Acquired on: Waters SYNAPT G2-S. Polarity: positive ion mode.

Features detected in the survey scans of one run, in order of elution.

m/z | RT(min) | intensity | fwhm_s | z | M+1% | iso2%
237.159 | 0.30 | 4.7e2 | 48 | - | - | -
395.166 | 0.38 | 3.5e2 | 52 | - | - | -
807.722 | 0.38 | 2.8e2 | 25 | - | - | -
119.086 | 0.44 | 2.3e2 | 20 | - | - | -
706.140 | 0.52 | 6.9e2 | 28 | - | - | -
349.180 | 0.52 | 2.9e2 | 25 | - | - | -
836.772 | 0.52 | 2.7e2 | 23 | - | - | -
246.126 | 0.57 | 5.3e2 | 36 | - | - | -
292.189 | 0.57 | 3.5e2 | 36 | - | - | -
806.719 | 0.57 | 2.9e2 | 16 | - | - | -
523.471 | 0.57 | 2.6e2 | 43 | - | - | -
711.209 | 0.63 | 3.9e2 | 35 | - | - | -
723.503 | 0.63 | 3.3e2 | 25 | - | - | -
343.996 | 0.63 | 3.2e2 | 25 | - | - | -
114.894 | 0.71 | 8.6e2 | 35 | - | - | -
430.089 | 0.71 | 4.9e2 | 52 | - | - | -
315.178 | 0.71 | 3.5e2 | 35 | - | - | -
181.158 | 0.71 | 3.2e2 | 48 | - | - | -
327.380 | 0.71 | 3.1e2 | 32 | - | - | -
154.123 | 0.71 | 2.1e2 | 25 | - | - | -
305.156 | 0.77 | 6.4e2 | 45 | - | - | -
164.106 | 0.77 | 3.3e2 | 36 | - | - | -
209.010 | 0.77 | 3.2e2 | 48 | - | - | -
509.359 | 0.77 | 3.2e2 | 20 | - | - | -
237.234 | 0.85 | 6.0e2 | 23 | - | - | -
577.370 | 0.85 | 4.1e2 | 45 | - | - | -
366.161 | 0.85 | 3.5e2 | 28 | - | - | -
218.110 | 0.85 | 3.1e2 | 23 | - | - | -
252.171 | 0.85 | 3.0e2 | 32 | - | - | -
322.213 | 0.85 | 2.9e2 | 48 | - | - | -
374.339 | 0.85 | 2.5e2 | 43 | - | - | -
457.274 | 0.91 | 4.4e2 | 33 | - | - | -
175.132 | 0.91 | 2.8e2 | 15 | - | - | -
722.492 | 0.99 | 3.4e2 | 48 | - | - | -
824.759 | 0.99 | 3.4e2 | 40 | - | - | -
324.325 | 0.99 | 2.4e2 | 52 | - | - | -
429.088 | 1.04 | 8.6e2 | 56 | - | - | -
453.210 | 1.04 | 8.2e2 | 52 | - | - | -
207.149 | 1.04 | 3.9e2 | 48 | - | - | -
629.312 | 1.04 | 2.4e2 | 32 | - | - | -
751.568 | 1.04 | 2.3e2 | 48 | - | - | -
429.241 | 1.10 | 9.0e2 | 36 | - | - | -
221.083 | 1.32 | 1.4e3 | 29 | - | - | -
737.482 | 1.32 | 1.3e3 | 29 | - | - | -
149.096 | 1.32 | 1.1e3 | 25 | - | - | -
357.012 | 1.38 | 1.0e3 | 26 | - | - | -
450.266 | 1.96 | 1.3e3 | 21 | - | - | -
417.260 | 1.96 | 1.1e3 | 25 | - | - | -
119.086 | 1.96 | 9.4e2 | 37 | - | - | -
316.211 | 2.02 | 1.3e3 | 16 | - | - | -
323.196 | 2.02 | 1.1e3 | 63 | - | - | -
154.050 | 2.08 | 1.1e3 | 25 | - | - | -
572.434 | 2.08 | 1.1e3 | 29 | - | - | -
616.460 | 2.08 | 1.1e3 | 21 | - | - | -
593.366 | 2.08 | 1.0e3 | 21 | - | - | -
133.076 | 2.08 | 9.8e2 | 21 | - | - | -
376.258 | 2.08 | 6.7e2 | 24 | - | - | -
770.562 | 2.16 | 1.1e3 | 41 | - | - | -
195.157 | 2.16 | 8.5e2 | 46 | - | - | -
538.162 | 2.16 | 8.0e2 | 83 | - | - | -
825.553 | 2.16 | 7.7e2 | 41 | - | - | -
489.317 | 2.16 | 6.8e2 | 25 | - | - | -
351.141 | 2.22 | 1.3e3 | 41 | - | - | -
144.982 | 2.22 | 6.7e2 | 22 | - | - | -
823.572 | 2.22 | 6.3e2 | 58 | - | - | -
221.083 | 2.22 | 5.8e2 | 24 | - | - | -
458.472 | 2.31 | 1.2e3 | 24 | - | - | -
762.227 | 2.31 | 1.1e3 | 25 | - | - | -
763.214 | 2.31 | 8.5e2 | 41 | - | - | -
225.163 | 2.31 | 6.0e2 | 24 | - | - | -
445.291 | 2.31 | 5.8e2 | 63 | - | - | -
725.228 | 2.36 | 1.4e3 | 45 | - | - | -
812.545 | 2.36 | 1.3e3 | 22 | - | - | -
357.067 | 2.36 | 1.1e3 | 49 | - | - | -
429.088 | 2.36 | 8.4e2 | 22 | - | - | -
499.232 | 2.36 | 7.5e2 | 21 | - | - | -
357.011 | 2.36 | 6.8e2 | 33 | - | - | -
416.225 | 2.36 | 5.7e2 | 21 | - | - | -
651.437 | 2.36 | 5.4e2 | 17 | - | - | -
737.446 | 2.36 | 5.0e2 | 17 | - | - | -
836.534 | 2.45 | 1.1e3 | 41 | - | - | -
767.534 | 2.45 | 8.0e2 | 46 | - | - | -
788.521 | 2.45 | 7.7e2 | 25 | - | - | -
678.470 | 2.45 | 6.3e2 | 37 | - | - | -
560.331 | 2.45 | 5.8e2 | 29 | - | - | -
368.424 | 2.45 | 5.6e2 | 169 | - | - | -
689.195 | 2.45 | 5.5e2 | 29 | - | - | -
120.982 | 2.45 | 5.5e2 | 25 | - | - | -
842.578 | 2.51 | 1.4e3 | 24 | - | - | -
716.448 | 2.51 | 1.3e3 | 24 | - | - | -
103.956 | 2.51 | 1.2e3 | 94 | - | - | -
726.226 | 2.51 | 1.1e3 | 41 | - | - | -
704.443 | 2.51 | 9.2e2 | 29 | - | - | -
805.415 | 2.51 | 8.4e2 | 58 | - | - | -
632.393 | 2.51 | 7.9e2 | 75 | - | - | -
461.253 | 2.51 | 7.7e2 | 92 | - | - | -
207.032 | 2.51 | 7.5e2 | 41 | - | - | -
291.142 | 2.51 | 6.6e2 | 20 | - | - | -
222.099 | 2.51 | 6.4e2 | 46 | - | - | -
837.759 | 2.51 | 6.3e2 | 78 | - | - | -
